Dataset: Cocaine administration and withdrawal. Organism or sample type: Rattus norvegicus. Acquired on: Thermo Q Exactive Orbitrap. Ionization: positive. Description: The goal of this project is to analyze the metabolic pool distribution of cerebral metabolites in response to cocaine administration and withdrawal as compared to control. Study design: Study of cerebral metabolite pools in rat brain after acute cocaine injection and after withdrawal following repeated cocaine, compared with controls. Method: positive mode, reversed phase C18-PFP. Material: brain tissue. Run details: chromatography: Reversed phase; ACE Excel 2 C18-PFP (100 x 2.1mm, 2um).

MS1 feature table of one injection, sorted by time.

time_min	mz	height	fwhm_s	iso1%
4.28	206.1	4.3e4	21	-
4.29	204.9	1.1e5	31	-
4.29	510.2	1.0e5	2	-
4.29	502.7	8.3e4	2	30
4.29	753.6	7.9e4	3	-
4.29	497.2	7.8e4	3	-
4.29	491.4	7.8e4	3	17
4.30	511.7	5.3e4	4	-
4.30	966.0	5.1e4	3	-
4.30	980.7	4.6e4	4	53
4.30	512.3	4.5e4	3	39
4.30	974.8	3.0e4	4	54
4.30	368.3	2.7e4	10	-
4.31	971.8	9.8e4	3	-
4.31	524.8	9.5e4	2	-
4.31	517.5	7.0e4	3	-
4.31	506.2	6.6e4	2	-
4.31	775.8	6.3e4	2	-
4.31	518.4	4.1e4	2	-
4.31	511.3	3.6e4	3	-
4.32	966.8	1.3e5	2	-
4.32	979.1	8.3e4	3	-
4.32	977.0	5.9e4	3	-
4.32	206.8	5.7e4	20	-
4.32	987.4	4.9e4	2	-
4.32	906.6	4.4e4	2	34
4.32	984.7	4.1e4	3	92
4.32	968.4	3.7e4	3	-
4.32	526.4	9.0e4	2	17
4.32	881.8	4.9e4	2	-
4.32	240.1	3.3e4	2	-
4.32	329.3	3.2e4	6	-
4.32	239.2	2.8e4	9	-
4.33	532.3	1.0e5	3	41
4.33	307.2	8.5e4	2	24
4.33	520.8	8.5e4	2	-
4.33	539.5	8.0e4	2	17
4.33	203.1	5.0e4	6	-
4.33	324.1	4.4e4	3	29
4.33	117.2	3.6e4	17	-
4.33	219.1	2.8e4	11	-
4.33	178.0	2.8e4	3	-
4.34	797.7	5.0e4	3	-
4.34	813.7	3.6e4	1	-
4.34	190.1	3.1e4	4	-
4.35	964.9	6.2e4	2	-
4.35	910.0	4.4e4	3	-
4.35	998.0	3.1e4	3	-
4.35	548.5	2.9e4	3	-
4.35	535.4	9.5e4	2	-
4.35	554.3	9.5e4	2	33
4.35	546.8	7.6e4	2	-
4.35	819.7	5.3e4	1	36
4.35	985.4	5.2e4	2	-
4.35	540.8	5.0e4	2	-
4.35	541.3	4.8e4	3	-
4.35	912.5	4.4e4	3	-
4.35	948.7	4.2e4	3	-
4.35	980.1	3.8e4	3	-
4.35	969.3	3.5e4	4	-
4.35	394.3	3.1e4	2	-
4.36	960.0	6.2e4	3	47
4.36	953.9	5.3e4	4	-
4.36	208.2	4.1e4	9	-
4.36	380.4	3.4e4	2	39
4.37	568.8	1.1e5	2	-
4.37	561.5	9.0e4	3	29
4.37	555.9	8.2e4	2	21
4.37	963.5	6.2e4	3	-
4.37	550.1	5.4e4	3	-
4.37	891.2	4.4e4	3	-
4.37	958.3	6.7e4	2	-
4.37	991.9	4.3e4	5	90
4.37	206.1	3.7e4	16	-
4.37	847.0	3.7e4	4	-
4.37	835.2	3.5e4	3	-
4.37	841.6	3.3e4	2	-
4.37	94.4	2.8e4	5	-
4.38	865.8	5.5e4	8	-
4.38	890.0	4.0e4	2	-
4.38	990.6	2.8e4	6	-
4.39	576.1	9.3e4	2	-
4.39	831.7	6.0e4	3	-
4.39	570.8	5.8e4	2	24
4.39	570.2	5.4e4	3	-
4.39	564.6	5.3e4	2	-
4.39	853.7	5.1e4	2	-
4.39	948.0	5.1e4	3	-
4.39	863.3	2.9e4	4	-
4.40	160.3	4.4e4	11	-
4.40	994.1	3.5e4	3	-
4.40	222.2	3.3e4	8	-
4.40	987.6	1.0e5	2	44
4.40	982.8	8.8e4	2	54
4.40	585.2	7.5e4	2	-
4.40	935.9	7.1e4	3	-
4.40	922.0	6.9e4	3	-
4.40	914.3	6.0e4	2	-
4.40	452.3	5.6e4	2	48
4.40	989.3	5.3e4	5	-
4.40	837.1	3.6e4	2	-
4.41	920.2	1.3e5	2	-
4.41	977.2	1.0e5	3	28
4.41	976.6	1.0e5	2	-
4.41	242.0	9.8e4	2	-
4.41	590.8	6.4e4	2	-
4.41	598.1	6.1e4	1	-
4.41	784.8	5.7e4	2	-
4.41	579.5	4.4e4	2	-
4.41	591.7	4.3e4	2	-
4.41	990.9	4.1e4	5	-
4.41	997.4	3.8e4	4	68
4.41	916.5	3.7e4	3	-
4.41	897.3	3.4e4	1	-
4.41	940.1	3.4e4	2	47
4.41	927.1	3.3e4	5	-
4.41	918.0	3.1e4	3	-
4.41	973.7	2.9e4	4	-
4.42	914.8	1.1e5	3	26
4.42	982.0	7.0e4	3	-
4.42	155.1	4.5e4	63	-
4.42	347.1	2.7e4	3	-
4.43	454.4	6.7e4	5	-
4.43	605.5	6.1e4	2	48
4.43	463.1	5.6e4	2	-
4.43	464.2	4.8e4	2	-
4.43	908.6	4.6e4	1	-
4.43	612.6	4.6e4	2	-
4.43	800.8	3.8e4	3	-
4.43	613.4	3.8e4	3	-
4.43	594.0	3.8e4	2	-
4.43	974.7	3.5e4	2	-
4.43	459.0	3.5e4	2	-
4.43	450.1	3.3e4	2	-
4.43	938.1	3.1e4	4	-
4.43	445.9	3.0e4	2	-
4.43	330.1	3.4e4	6	-
4.43	456.6	3.1e4	3	-
4.44	625.9	1.2e5	2	-
4.44	473.9	8.7e4	2	-
4.44	608.8	2.9e4	3	-
4.45	840.4	6.1e4	3	-
4.45	822.5	3.3e4	2	-
4.45	621.0	3.3e4	4	-
4.45	874.3	3.1e4	4	-
4.45	614.2	2.9e4	3	-
4.45	827.9	2.8e4	4	-
4.46	640.6	1.2e5	3	-
4.46	486.3	8.4e4	3	-
4.46	971.2	4.7e4	7	-
4.46	629.4	4.6e4	2	-
4.46	472.3	3.3e4	3	-
4.46	480.6	3.3e4	3	-
4.46	936.8	3.1e4	4	-
4.46	642.1	2.9e4	2	-
4.46	485.1	7.5e4	2	-
4.46	175.0	4.8e4	39	-
4.46	982.6	4.6e4	4	-
4.46	960.4	3.7e4	2	-
4.47	496.1	7.6e4	3	-
4.47	497.4	7.5e4	2	-
4.47	747.2	7.3e4	5	-
4.47	839.7	3.8e4	6	-
4.47	843.0	3.3e4	3	-
4.47	628.7	2.7e4	3	-
4.48	655.3	8.9e4	2	33
4.48	979.4	7.7e4	3	-
4.48	924.8	6.2e4	3	-
4.48	957.7	6.0e4	2	49
4.48	643.8	4.4e4	2	-
4.48	649.5	3.5e4	2	-
4.48	882.5	3.4e4	3	-
4.48	86.6	3.2e4	4	-
4.48	478.9	3.2e4	2	-
4.48	850.4	2.9e4	5	-
4.48	986.1	2.8e4	4	-
4.48	487.4	2.8e4	4	-
4.48	872.2	9.8e4	3	-
4.48	506.9	7.2e4	1	-
4.48	995.3	5.4e4	3	-
4.48	664.2	5.0e4	3	-
4.48	968.0	4.3e4	2	55
4.48	508.3	4.1e4	3	-
4.48	658.5	4.0e4	2	-
4.48	494.0	4.0e4	2	-
4.48	241.4	3.8e4	3	-
4.48	962.4	3.2e4	2	-
4.48	950.8	2.8e4	3	-
4.49	995.8	8.2e4	3	-
4.49	945.9	7.9e4	4	88
4.49	670.1	7.8e4	3	-
4.49	932.8	7.7e4	2	63
4.49	872.8	7.6e4	4	88
4.49	290.2	6.4e4	2	-
4.49	938.5	6.0e4	4	-
4.49	954.0	4.9e4	3	-
4.49	890.0	4.7e4	3	-
4.49	953.3	4.2e4	2	-
4.49	944.5	4.1e4	2	66
4.49	498.5	4.0e4	4	27
